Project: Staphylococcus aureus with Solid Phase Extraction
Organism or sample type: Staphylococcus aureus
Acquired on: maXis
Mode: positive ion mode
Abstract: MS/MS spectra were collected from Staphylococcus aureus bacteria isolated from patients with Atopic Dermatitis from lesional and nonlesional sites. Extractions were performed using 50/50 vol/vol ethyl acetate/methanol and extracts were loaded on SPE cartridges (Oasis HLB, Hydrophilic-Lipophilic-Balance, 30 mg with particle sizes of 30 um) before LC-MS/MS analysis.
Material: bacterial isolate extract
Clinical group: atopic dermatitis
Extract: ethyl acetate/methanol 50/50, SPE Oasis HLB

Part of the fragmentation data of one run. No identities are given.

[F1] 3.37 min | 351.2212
95.058;1675
116.069;940
122.066;854
166.086;769
176.120;837
183.154;1350
229.154;9932
230.145;1128
235.151;1025
236.158;974
263.149;10000
264.157;3760
309.054;854
330.079;769

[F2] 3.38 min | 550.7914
183.151;981
194.098;818
217.138;930
230.112;10000
231.115;1320
235.146;1248
252.139;1053
263.139;1217
264.143;930
326.207;869
337.214;2556
399.200;1145
498.278;798
507.251;992

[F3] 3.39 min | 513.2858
167.961;1903
171.150;2419
191.085;1807
197.124;1968
199.109;2710
199.149;2225
213.134;2612
227.100;2644
245.107;10000
246.012;2484
252.117;2064
328.158;1936
344.189;1968
373.130;1774

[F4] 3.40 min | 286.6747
93.067;2222
103.073;1666
120.079;4739
126.043;1699
132.093;5718
133.104;2778
141.137;1536
167.117;2908
169.129;7485
195.109;3203
197.129;10000
227.130;1471
233.042;1960
245.124;2157

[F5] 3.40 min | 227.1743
87.045;2457
168.047;1200
177.151;2686
182.148;2656
183.162;1115
199.172;1257
227.171;10000

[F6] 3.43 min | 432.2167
102.057;1440
120.078;10000
121.084;1494
169.100;1740
199.106;2365
217.132;2310
223.112;7446
227.100;3479
235.108;1467
244.161;1385
316.152;1467
329.151;1359
386.228;1250
395.203;1711

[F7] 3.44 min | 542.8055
116.069;3135
169.135;1373
179.931;1119
197.127;2224
229.156;1791
230.108;3225
263.140;3240
283.140;1865
310.165;1089
331.161;1149
360.194;10000
361.191;2612
385.220;1134
395.276;1448

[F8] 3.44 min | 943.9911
226.119;2104
253.003;1294
270.104;1467
310.135;1390
345.146;1467
383.213;1409
451.302;1312
526.277;1312
527.280;2085
537.281;1216
625.237;1660
646.235;1274
754.844;1255
943.985;10000

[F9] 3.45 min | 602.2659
99.050;2236
116.072;2013
213.122;3164
217.132;6709
218.131;2092
245.129;5449
258.098;1885
340.119;2268
341.129;1901
360.195;9009
361.195;2333
487.200;10000
488.202;1774
602.259;5703

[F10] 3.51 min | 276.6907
86.094;2164
132.100;1213
165.137;1541
183.150;10000
185.158;1639
197.146;2622
203.105;1639
211.141;9771
212.154;1869
229.154;3901
230.025;1443
230.149;1573
239.135;2295
254.187;2820

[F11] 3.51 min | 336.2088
86.095;2927
120.080;10000
121.083;1057
126.054;1133
132.101;8442
133.102;1340
167.115;1659
171.148;6968
195.115;2705
197.128;1716
199.142;4553
217.135;1011
245.124;1409
279.167;1152

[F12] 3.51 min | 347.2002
126.056;1031
132.101;910
150.041;777
171.148;10000
172.152;1517
188.065;1019
199.143;8242
221.127;1031
235.100;1979
245.109;850
285.124;1930
295.111;801
312.139;874
345.161;813
